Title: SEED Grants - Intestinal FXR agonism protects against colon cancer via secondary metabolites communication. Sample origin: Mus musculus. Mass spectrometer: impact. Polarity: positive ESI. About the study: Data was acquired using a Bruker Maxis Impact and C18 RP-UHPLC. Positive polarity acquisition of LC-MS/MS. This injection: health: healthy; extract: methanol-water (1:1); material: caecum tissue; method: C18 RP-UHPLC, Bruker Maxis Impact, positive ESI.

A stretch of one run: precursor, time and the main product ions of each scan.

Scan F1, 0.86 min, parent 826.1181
622.0291; 1.000
188.0705; 0.296
623.0312; 0.159
205.0964; 0.084
189.0753; 0.041

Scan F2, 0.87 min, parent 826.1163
622.0294; 1.000
188.0703; 0.320
623.0306; 0.118
205.0975; 0.090

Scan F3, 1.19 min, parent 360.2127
200.1308; 1.000
182.1164; 0.327
307.1676; 0.274
86.0983; 0.266
164.1061; 0.245
199.1802; 0.206
129.1042; 0.173
255.1105; 0.140
105.0349; 0.131
201.1392; 0.104
166.0613; 0.097
234.0859; 0.096
262.1486; 0.094
229.1477; 0.093
166.1220; 0.092
263.1794; 0.092
115.0567; 0.090
167.0793; 0.089

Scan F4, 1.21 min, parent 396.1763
136.0758; 1.000
128.1099; 0.191
198.1060; 0.154
275.1599; 0.150
173.0928; 0.144
187.1002; 0.130
216.0621; 0.123
187.1448; 0.120
226.1257; 0.113
182.0792; 0.109
141.1023; 0.104
130.0830; 0.103
311.1584; 0.100
174.1104; 0.099
174.0544; 0.096
235.1513; 0.093
105.0351; 0.091
297.1005; 0.090

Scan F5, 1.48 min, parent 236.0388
162.0542; 1.000
144.0454; 0.186
134.0592; 0.159
192.0334; 0.153
206.0083; 0.119
228.0551; 0.117
191.0914; 0.102
107.0474; 0.100
224.0156; 0.092
208.0292; 0.087
116.0480; 0.083
163.0594; 0.083
226.0322; 0.083
89.0378; 0.077
120.0835; 0.077
203.0224; 0.077
218.0601; 0.076
147.0944; 0.074

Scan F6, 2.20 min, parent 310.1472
146.0267; 1.000
176.0700; 0.547
310.1450; 0.407
100.0216; 0.364
130.0666; 0.199
132.0821; 0.189
120.0800; 0.187
147.0297; 0.184
84.0466; 0.161
136.0774; 0.120
105.0685; 0.106
158.0595; 0.101
209.0895; 0.101
174.9888; 0.096
170.0167; 0.092
260.1219; 0.091
263.1143; 0.090
129.1018; 0.089

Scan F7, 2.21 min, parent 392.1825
120.0813; 1.000
249.1198; 0.197
227.1004; 0.133
245.1119; 0.130
213.0834; 0.120
154.0605; 0.117
155.0831; 0.116
121.0822; 0.108
223.1215; 0.103
253.0873; 0.103
144.0762; 0.100
308.1333; 0.099
233.1634; 0.097
184.0763; 0.095
235.1185; 0.087
186.0907; 0.081
246.1460; 0.081
156.0715; 0.079

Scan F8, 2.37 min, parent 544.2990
201.1237; 1.000
173.1278; 0.887
227.1006; 0.402
300.1952; 0.246
229.1172; 0.215
301.1935; 0.131
136.0749; 0.129
199.1440; 0.119
174.1293; 0.117
147.0807; 0.115
270.1472; 0.114
217.0787; 0.113
356.1741; 0.112
202.1285; 0.099
213.1138; 0.095
244.0973; 0.091
183.1507; 0.086
535.3046; 0.086

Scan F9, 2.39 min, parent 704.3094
229.0822; 1.000
358.1264; 0.957
245.0769; 0.945
231.0982; 0.490
230.1132; 0.442
228.1332; 0.317
248.1230; 0.255
457.1969; 0.239
359.1238; 0.151
213.0841; 0.149
330.1324; 0.132
230.0857; 0.122
458.2046; 0.094
102.0557; 0.088
429.1997; 0.084
114.0565; 0.080
138.0563; 0.080
329.1883; 0.074

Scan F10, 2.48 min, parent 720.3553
393.1747; 1.000
261.1220; 0.639
233.1288; 0.479
296.1221; 0.332
394.1815; 0.286
171.1480; 0.206
136.0743; 0.195
199.1448; 0.186
720.3500; 0.155
207.0674; 0.144
522.2196; 0.115
234.1299; 0.077
129.1026; 0.070
328.1869; 0.063
181.0946; 0.061
209.0916; 0.053
137.0764; 0.052
227.1034; 0.052

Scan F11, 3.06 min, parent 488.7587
110.0721; 1.000
435.2010; 0.688
169.1334; 0.629
169.0984; 0.466
407.2041; 0.422
187.1069; 0.420
338.1451; 0.385
298.1401; 0.385
302.1656; 0.366
267.1074; 0.343
366.1396; 0.324
221.1037; 0.313
197.1291; 0.260
141.1023; 0.240
328.2242; 0.201
235.1195; 0.187
162.1016; 0.185
381.7105; 0.164

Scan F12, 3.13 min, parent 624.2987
622.0284; 1.000
540.0048; 0.132
558.0167; 0.052
477.9872; 0.044
393.9707; 0.040
475.9952; 0.032

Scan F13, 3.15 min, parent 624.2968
622.0284; 1.000
540.0052; 0.132
477.9897; 0.055
558.0159; 0.045
475.9936; 0.039
393.9689; 0.033

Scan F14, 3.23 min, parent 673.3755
314.1718; 1.000
215.1024; 0.569
427.2560; 0.249
413.2402; 0.249
213.1613; 0.244
261.1451; 0.173
199.1455; 0.155
315.1759; 0.154
187.1064; 0.143
385.2424; 0.120
286.1756; 0.119
185.1652; 0.114
231.0965; 0.096
228.1333; 0.089
245.0785; 0.085
215.1393; 0.080
526.3298; 0.073
344.1438; 0.068

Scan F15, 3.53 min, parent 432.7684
347.1815; 1.000
223.1551; 0.960
143.1181; 0.698
365.1905; 0.497
251.1526; 0.460
110.0720; 0.384
120.0800; 0.360
228.1310; 0.246
166.0845; 0.230
224.1591; 0.193
250.1683; 0.182
200.1400; 0.171
166.1019; 0.168
164.1198; 0.167
183.1140; 0.155
177.1008; 0.144
293.1139; 0.138
391.2288; 0.135

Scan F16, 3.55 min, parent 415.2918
143.1179; 1.000
159.0921; 0.655
188.0697; 0.459
256.1464; 0.334
183.1491; 0.331
171.1125; 0.229
132.0828; 0.217
86.0954; 0.216
245.1836; 0.185
125.0680; 0.182
144.1212; 0.178
199.1082; 0.176
122.0271; 0.158
301.1517; 0.143
178.1338; 0.141
120.0792; 0.134
136.0740; 0.128
369.1663; 0.127

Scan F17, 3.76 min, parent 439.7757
347.1809; 1.000
378.0994; 0.936
110.0711; 0.717
223.1542; 0.688
365.1931; 0.542
251.1502; 0.492
348.1812; 0.299
379.0984; 0.293
184.0741; 0.283
178.1318; 0.275
420.1419; 0.259
302.1573; 0.188
183.1126; 0.178
86.0971; 0.161
420.1865; 0.153
349.0732; 0.151
185.1636; 0.148
421.1448; 0.147

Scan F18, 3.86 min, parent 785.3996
387.2051; 1.000
573.2811; 0.904
132.0831; 0.796
545.2889; 0.592
213.1225; 0.510
288.1339; 0.283
574.2840; 0.219
785.3983; 0.217
388.2183; 0.182
116.0727; 0.150
129.0999; 0.149
159.0924; 0.149
187.1122; 0.146
212.1015; 0.141
389.2056; 0.135
394.1924; 0.127
243.1358; 0.121
229.1544; 0.118

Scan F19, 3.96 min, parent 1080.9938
372.1398; 1.000
485.2176; 0.563
261.1420; 0.498
259.0909; 0.460
243.0978; 0.435
915.4085; 0.395
373.1438; 0.388
445.2110; 0.387
781.3757; 0.299
780.8672; 0.244
487.1979; 0.238
486.2259; 0.233
217.1389; 0.214
169.0945; 0.205
560.2399; 0.180
229.1152; 0.172
781.8918; 0.165
358.1596; 0.161

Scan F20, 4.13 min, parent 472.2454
183.1015; 1.000
180.1014; 0.840
181.1063; 0.246
182.0945; 0.131
183.1499; 0.119
167.0830; 0.115
184.1045; 0.110
173.1339; 0.102
265.1303; 0.092
283.1192; 0.088
241.1266; 0.084
163.0783; 0.083
199.1481; 0.080
110.0727; 0.079
175.1161; 0.075
168.0665; 0.074
391.2122; 0.073
325.1891; 0.072

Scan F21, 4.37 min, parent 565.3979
565.3936; 1.000
470.2880; 0.209
412.2838; 0.199
129.1025; 0.111
175.1161; 0.100
563.3652; 0.100
337.2600; 0.090
120.0768; 0.074
177.0541; 0.065
211.1487; 0.060
227.1751; 0.058
562.4623; 0.056
189.0897; 0.056
193.0508; 0.055
110.0722; 0.052
413.2919; 0.050
180.1000; 0.046
209.0526; 0.044

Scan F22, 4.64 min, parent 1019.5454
187.1086; 1.000
413.2658; 0.532
533.2121; 0.314
129.1005; 0.290
414.2646; 0.249
188.1097; 0.234
316.1480; 0.224
201.0856; 0.190
110.0712; 0.162
136.0761; 0.159
527.1937; 0.147
373.2729; 0.141
611.2849; 0.134
355.2675; 0.133
470.2632; 0.133
243.1365; 0.125
313.1873; 0.122
159.0908; 0.119

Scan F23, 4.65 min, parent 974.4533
373.2726; 1.000
355.2623; 0.574
374.2761; 0.155
356.2664; 0.102
781.5602; 0.077

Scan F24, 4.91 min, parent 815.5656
353.2471; 1.000
355.2646; 0.812
373.2718; 0.672
371.2575; 0.604
354.2500; 0.383
389.2697; 0.366
129.1019; 0.266
335.2399; 0.258
372.2643; 0.183
407.2780; 0.165
120.0809; 0.165
271.1701; 0.157
408.2801; 0.153
390.2735; 0.142
356.2594; 0.130
136.0760; 0.115
110.0696; 0.111
229.1178; 0.106

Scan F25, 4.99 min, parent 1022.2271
373.2728; 1.000
355.2625; 0.741
391.2835; 0.635
374.2767; 0.267
356.2661; 0.209
392.2868; 0.170
337.2518; 0.093
817.5804; 0.056
375.2798; 0.046
818.5834; 0.034
159.1167; 0.034

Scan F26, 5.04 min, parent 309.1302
309.1313; 1.000
220.8992; 0.075
261.1421; 0.075
263.1846; 0.073
189.1141; 0.070
147.1165; 0.067
121.1028; 0.066
157.0157; 0.066
187.0624; 0.062
197.0905; 0.062
93.0712; 0.061
220.8826; 0.060
101.0559; 0.059
295.0937; 0.059
223.0957; 0.057
275.1972; 0.056
143.0043; 0.055
267.1024; 0.055

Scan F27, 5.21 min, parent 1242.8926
373.2728; 1.000
426.3201; 0.948
817.5798; 0.568
355.2615; 0.469
818.5839; 0.277
374.2761; 0.263
427.3238; 0.233
391.2829; 0.152
356.2649; 0.114
799.5683; 0.101
431.2757; 0.095
819.5846; 0.079
834.6068; 0.064
800.5716; 0.040
428.3264; 0.034
375.2799; 0.033
835.6094; 0.031
392.2866; 0.031

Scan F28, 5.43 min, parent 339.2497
339.2473; 1.000
290.1058; 0.124
211.1505; 0.094
337.1032; 0.092
161.1369; 0.078
283.1612; 0.076
307.1163; 0.075
197.0580; 0.071
110.0727; 0.067
225.1771; 0.065
183.0244; 0.065
283.1307; 0.064
126.1061; 0.063
143.0832; 0.061
189.0228; 0.061
302.1568; 0.061
186.1342; 0.059
95.0650; 0.058

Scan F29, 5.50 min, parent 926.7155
926.7163; 1.000
129.1009; 0.176
120.0827; 0.157
136.0745; 0.104
86.0962; 0.084
110.0690; 0.076
159.0891; 0.062
216.0953; 0.062
200.1374; 0.058
173.0916; 0.057
138.0529; 0.056
202.1235; 0.055
230.1436; 0.054
197.1269; 0.050
173.1283; 0.049
205.0686; 0.049
157.0959; 0.047
205.0952; 0.047

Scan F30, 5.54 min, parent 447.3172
447.3175; 1.000
271.2054; 0.904
289.2127; 0.819
253.1948; 0.373
431.3181; 0.229
159.1151; 0.204
445.2842; 0.190
416.2251; 0.156
135.1222; 0.149
213.1626; 0.141
133.1031; 0.140
444.2919; 0.134
121.1003; 0.108
434.2655; 0.108
272.2133; 0.106
96.0494; 0.100
431.2570; 0.100
175.1470; 0.090

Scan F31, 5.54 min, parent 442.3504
442.3463; 1.000
161.1361; 0.988
369.2714; 0.711
201.1607; 0.604
271.1060; 0.546
171.1188; 0.469
133.1001; 0.460
136.0797; 0.442
294.1958; 0.442
214.1655; 0.423
217.0903; 0.411
129.1044; 0.408
187.1502; 0.405
193.1191; 0.399
244.1363; 0.390
332.0902; 0.390
136.1208; 0.386
184.0702; 0.380

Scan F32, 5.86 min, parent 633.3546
633.3531; 1.000
85.0282; 0.174
183.0653; 0.171
145.1066; 0.158
119.0860; 0.120
144.1019; 0.094
300.2849; 0.091
105.0696; 0.090
130.0842; 0.087
117.0701; 0.084
411.2424; 0.078
162.0186; 0.076
140.0691; 0.071
274.1127; 0.065
201.1650; 0.065
206.0939; 0.064
305.0742; 0.063
504.3177; 0.062

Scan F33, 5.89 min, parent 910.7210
910.7214; 1.000
129.1017; 0.057
120.0780; 0.037
136.0750; 0.029
159.0965; 0.020
130.0685; 0.017
201.1195; 0.016
244.0916; 0.015
185.0891; 0.014
187.1471; 0.014
110.0712; 0.014
104.0528; 0.013
186.0881; 0.013
258.1204; 0.013
539.2540; 0.013
651.3276; 0.013
892.7144; 0.013
414.2646; 0.012

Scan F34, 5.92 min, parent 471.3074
184.0725; 1.000
104.1077; 0.160
468.3070; 0.105
124.9985; 0.072
185.0760; 0.064
450.2975; 0.037
285.2424; 0.035
286.2437; 0.031
469.3080; 0.031

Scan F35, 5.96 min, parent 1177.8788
357.2769; 1.000
358.2800; 0.329
375.2871; 0.222
785.5878; 0.207
786.5909; 0.100
339.2663; 0.078
376.2904; 0.053
767.5771; 0.039
359.2834; 0.038

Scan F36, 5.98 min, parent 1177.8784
357.2767; 1.000
358.2801; 0.240
375.2869; 0.138
785.5878; 0.090
339.2666; 0.061
786.5912; 0.043
376.2907; 0.034

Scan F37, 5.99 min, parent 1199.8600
415.2793; 1.000
413.2641; 0.321
416.2827; 0.274
433.2896; 0.267
807.5699; 0.151
414.2672; 0.086
808.5732; 0.071
434.2934; 0.066
417.2843; 0.043

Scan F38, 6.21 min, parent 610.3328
337.2705; 1.000
338.2753; 0.179
220.0373; 0.170
158.0814; 0.165
140.0696; 0.108
109.0991; 0.087
184.0718; 0.080
542.3224; 0.075
538.2859; 0.074
483.2507; 0.071
82.0770; 0.069
245.2178; 0.066
240.1052; 0.064
396.8324; 0.063
176.0945; 0.060
502.3249; 0.058
556.3128; 0.058
288.8555; 0.055

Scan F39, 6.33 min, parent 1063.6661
520.3373; 1.000
544.3370; 0.956
184.0723; 0.486
521.3412; 0.288
545.3404; 0.251
1063.6666; 0.229
542.3177; 0.215
104.1071; 0.208
483.2474; 0.099
502.3271; 0.071
543.3220; 0.062
522.3446; 0.062
526.3261; 0.053
546.3425; 0.040

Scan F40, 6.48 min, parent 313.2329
313.2314; 1.000
149.0586; 0.242
104.1107; 0.092
294.3200; 0.072
190.9600; 0.071
238.2529; 0.071
184.2054; 0.069
116.0590; 0.067
173.0554; 0.066
151.0921; 0.064
187.0034; 0.063
272.9833; 0.058
170.9963; 0.056
292.2312; 0.056
298.2694; 0.055
139.0739; 0.053
199.1762; 0.053
145.0991; 0.053

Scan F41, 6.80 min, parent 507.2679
195.0026; 1.000
313.2723; 0.978
507.2687; 0.682
176.9923; 0.436
184.0727; 0.332
415.2171; 0.178
314.2798; 0.157
269.0369; 0.140
339.2868; 0.133
433.2369; 0.096
489.2537; 0.082
104.1086; 0.073
416.2199; 0.072
434.2285; 0.061
290.1714; 0.050
337.2681; 0.049
365.3052; 0.042
120.0859; 0.041

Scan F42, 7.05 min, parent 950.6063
341.3037; 1.000
482.3219; 0.496
464.3104; 0.207
342.3068; 0.184
483.3274; 0.113
421.2688; 0.102
310.3123; 0.065
465.3151; 0.055
216.0623; 0.054
155.0082; 0.035

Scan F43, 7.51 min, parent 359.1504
140.9834; 1.000
131.0005; 0.745
167.0002; 0.739
185.0093; 0.655
209.0105; 0.604
189.0049; 0.555
153.9917; 0.503
223.0253; 0.430
149.0098; 0.412
177.0181; 0.398
174.9898; 0.392
186.9888; 0.375
187.0072; 0.348
203.0182; 0.312
192.0078; 0.306
154.9982; 0.302
158.9935; 0.283
211.0226; 0.280

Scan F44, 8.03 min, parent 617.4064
335.1677; 1.000
353.1759; 0.953
337.1675; 0.905
334.1673; 0.807
189.0047; 0.678
267.0873; 0.485
336.1662; 0.426
333.1513; 0.397
191.0013; 0.351
339.1624; 0.347
174.9887; 0.339
185.0109; 0.333
269.1010; 0.291
187.0057; 0.264
354.1781; 0.240
540.0040; 0.231
352.1760; 0.226
199.0283; 0.206

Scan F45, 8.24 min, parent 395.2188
174.9895; 1.000
189.0056; 0.582
173.0086; 0.299
203.0217; 0.298
176.9846; 0.291
170.9955; 0.286
185.0108; 0.203
161.0100; 0.177
148.9626; 0.163
187.0268; 0.157
191.0039; 0.156
367.1982; 0.156
158.9958; 0.154
116.9744; 0.153
199.0277; 0.148
179.0008; 0.137
167.0367; 0.135
177.0042; 0.130

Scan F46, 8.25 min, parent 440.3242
440.3245; 1.000
158.0328; 0.248
305.2811; 0.179
306.2821; 0.061
160.0523; 0.045
177.0900; 0.045
176.0432; 0.045
176.9848; 0.042
190.9982; 0.032
167.0512; 0.025
199.0745; 0.025
191.1032; 0.025
333.1870; 0.024
117.9769; 0.023
191.1482; 0.023
149.0210; 0.022
100.9775; 0.022
178.0251; 0.021

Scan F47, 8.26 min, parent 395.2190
174.9900; 1.000
189.0062; 0.953
177.0043; 0.466
148.9628; 0.286
203.0221; 0.259
176.9847; 0.257
170.9943; 0.257
173.0090; 0.241
191.0020; 0.209
199.0235; 0.189
158.9957; 0.186
149.0113; 0.185
157.0164; 0.177
142.9985; 0.164
185.0094; 0.147
167.0351; 0.146
130.9986; 0.141
116.9822; 0.130

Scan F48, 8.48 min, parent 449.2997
155.0093; 1.000
98.9829; 0.206
183.0433; 0.199
447.2894; 0.188
214.9714; 0.064
335.2456; 0.061
151.0758; 0.060
184.0476; 0.060
266.2738; 0.060
91.9659; 0.059
255.2117; 0.059
361.1691; 0.059
374.9083; 0.058
169.9576; 0.056
107.0861; 0.056
361.2703; 0.053
116.9919; 0.052
310.1740; 0.052

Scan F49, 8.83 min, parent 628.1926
355.0729; 1.000
299.0620; 0.802
223.0635; 0.568
225.0417; 0.418
285.0078; 0.402
359.0277; 0.382
356.0681; 0.293
371.1013; 0.288
357.0677; 0.271
167.0537; 0.221
300.0596; 0.216
281.0497; 0.175
303.0215; 0.171
266.9977; 0.169
286.0109; 0.161
224.0632; 0.147
373.0777; 0.142
341.0209; 0.118

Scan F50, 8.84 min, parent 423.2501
174.9892; 1.000
189.0050; 0.745
170.9935; 0.282
177.0036; 0.272
148.9614; 0.265
173.0105; 0.248
395.2296; 0.224
181.0536; 0.206
185.0121; 0.182
187.0229; 0.176
183.0417; 0.161
191.0172; 0.158
203.0195; 0.156
167.0372; 0.150
161.0121; 0.146
158.9965; 0.142
191.0006; 0.141
253.0701; 0.131

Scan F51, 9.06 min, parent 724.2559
683.2339; 1.000
685.2310; 0.440
684.2355; 0.401
686.2303; 0.087
101.0713; 0.076
667.2020; 0.063
669.1915; 0.040
415.1077; 0.035

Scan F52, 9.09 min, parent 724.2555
683.2311; 1.000
685.2290; 0.390
684.2346; 0.272
686.2291; 0.061
667.2038; 0.057
669.1943; 0.036

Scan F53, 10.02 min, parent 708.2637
667.2392; 1.000
668.2413; 0.436
669.2341; 0.408
651.2043; 0.136
670.2370; 0.098
685.2540; 0.085
668.7380; 0.083
667.7377; 0.054
653.1997; 0.046
686.2545; 0.046
708.2643; 0.045
687.2572; 0.036
667.1570; 0.034
317.0374; 0.034
435.1175; 0.034
671.2188; 0.031

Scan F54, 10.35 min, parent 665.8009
621.4152; 1.000
389.2510; 0.878
563.3741; 0.800
447.2935; 0.697
438.2945; 0.598
331.2092; 0.548
505.3287; 0.444
467.3050; 0.329
233.1767; 0.305
117.0928; 0.294
136.0596; 0.262
506.3362; 0.258
175.1275; 0.231
503.3170; 0.227
622.0198; 0.217
622.4217; 0.210
561.3585; 0.193
564.3791; 0.176

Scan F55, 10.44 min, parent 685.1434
679.4589; 1.000
505.3365; 0.827
447.2925; 0.800
621.4158; 0.765
467.3112; 0.693
389.2496; 0.554
313.1996; 0.545
563.3746; 0.535
409.2661; 0.425
371.2380; 0.344
496.3264; 0.341
117.0897; 0.325
233.1729; 0.302
680.4541; 0.299
641.9263; 0.267
331.2070; 0.245
190.9008; 0.241
255.1561; 0.221

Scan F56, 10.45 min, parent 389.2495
389.2507; 1.000
387.2389; 0.279
184.9307; 0.086
225.0391; 0.084
325.0997; 0.062
387.2753; 0.060
138.0415; 0.058
341.2113; 0.056
331.1915; 0.053
132.9819; 0.048

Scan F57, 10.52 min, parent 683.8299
505.3315; 1.000
447.2920; 0.992
679.4562; 0.884
563.3766; 0.685
621.4205; 0.659
389.2483; 0.534
233.1750; 0.477
467.3042; 0.427
622.4166; 0.410
438.2893; 0.381
564.3764; 0.354
409.2704; 0.329
438.7836; 0.316
117.0923; 0.257
175.1323; 0.245
525.3533; 0.236
497.3347; 0.213
487.3284; 0.190

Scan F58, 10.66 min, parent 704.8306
505.3313; 1.000
447.2934; 0.935
679.4600; 0.692
117.0903; 0.549
621.4178; 0.534
563.3773; 0.522
438.2885; 0.496
389.2475; 0.488
175.1345; 0.470
409.2654; 0.461
467.3067; 0.444
371.2412; 0.348
496.3306; 0.335
331.2063; 0.329
525.3500; 0.327
525.8463; 0.308
380.2436; 0.292
313.1975; 0.279

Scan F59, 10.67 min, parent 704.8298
447.2927; 1.000
505.3331; 0.767
389.2495; 0.612
563.3759; 0.596
679.4586; 0.495
438.2919; 0.451
621.4130; 0.371
409.2663; 0.351
331.2068; 0.346
467.3065; 0.335
680.4569; 0.325
175.1319; 0.311
313.1996; 0.283
322.2087; 0.281
496.8250; 0.272
429.2841; 0.265
115.0768; 0.258
503.3099; 0.222

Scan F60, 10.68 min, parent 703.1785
679.4604; 1.000
621.4191; 0.851
563.3770; 0.827
505.3316; 0.747
447.2966; 0.708
175.1340; 0.554
389.2483; 0.551
233.1776; 0.531
438.7816; 0.429
438.2911; 0.360
117.0902; 0.353
448.2938; 0.338
409.2650; 0.335
380.2457; 0.309
331.2123; 0.296
622.4232; 0.280
468.3097; 0.270
680.4636; 0.266

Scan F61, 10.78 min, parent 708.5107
551.3283; 1.000
495.2635; 0.841
607.3912; 0.837
663.4523; 0.568
664.4570; 0.313
608.3938; 0.310
552.3318; 0.290
496.2684; 0.273
706.4792; 0.257
706.1445; 0.152
706.8194; 0.145
439.2056; 0.106
440.2135; 0.074
553.3312; 0.055
497.2699; 0.041
609.4019; 0.033

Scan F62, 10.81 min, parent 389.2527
389.2511; 1.000
387.2672; 0.150
387.2335; 0.113
204.0577; 0.081
272.1079; 0.070
279.1175; 0.070
387.0025; 0.064
148.9786; 0.062
184.8846; 0.062
117.9607; 0.060
387.0907; 0.060
322.0172; 0.059
149.0186; 0.058
269.0734; 0.058
334.1932; 0.053
320.1105; 0.053

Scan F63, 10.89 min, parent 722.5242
447.2932; 1.000
505.3309; 0.843
621.4196; 0.642
563.3728; 0.596
679.4532; 0.553
175.1326; 0.528
389.2558; 0.489
380.2461; 0.437
496.3293; 0.411
525.3480; 0.404
438.2802; 0.390
448.2897; 0.385
409.2691; 0.365
680.4561; 0.344
331.2036; 0.336
496.8329; 0.304
467.3034; 0.303
506.3366; 0.300

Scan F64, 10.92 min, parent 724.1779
447.2921; 1.000
389.2496; 0.749
621.4192; 0.661
679.4674; 0.578
505.3343; 0.575
563.3716; 0.507
380.2461; 0.396
438.2826; 0.367
175.1306; 0.345
554.3755; 0.327
525.3557; 0.314
409.2638; 0.275
506.3389; 0.264
233.1718; 0.259
157.1212; 0.244
680.4628; 0.232
496.3258; 0.229
313.1917; 0.209

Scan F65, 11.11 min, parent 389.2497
389.2510; 1.000
387.2344; 0.140
387.2641; 0.132
162.0499; 0.084
332.0749; 0.080
107.9618; 0.071
318.1073; 0.063
153.0540; 0.061
176.0623; 0.061
261.0541; 0.058
133.0282; 0.053
244.1483; 0.053
204.9776; 0.052

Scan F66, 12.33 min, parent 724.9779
701.9632; 1.000
703.9614; 0.495
702.9633; 0.207
681.9512; 0.184
683.9504; 0.175
711.9557; 0.146
582.0182; 0.095
685.9484; 0.084
713.9521; 0.079
704.9660; 0.073
602.0197; 0.063
637.9520; 0.058
663.9424; 0.056
619.9372; 0.054
684.9501; 0.051
724.9716; 0.043
622.0344; 0.042
661.9453; 0.038

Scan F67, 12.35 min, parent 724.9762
701.9600; 1.000
703.9616; 0.491
683.9494; 0.164
711.9547; 0.149
702.9684; 0.139
602.0278; 0.134
582.0147; 0.116
685.9485; 0.077
713.9588; 0.068
681.9518; 0.059
637.9487; 0.042
120.0796; 0.037
682.9634; 0.034
704.9547; 0.032
129.1014; 0.030
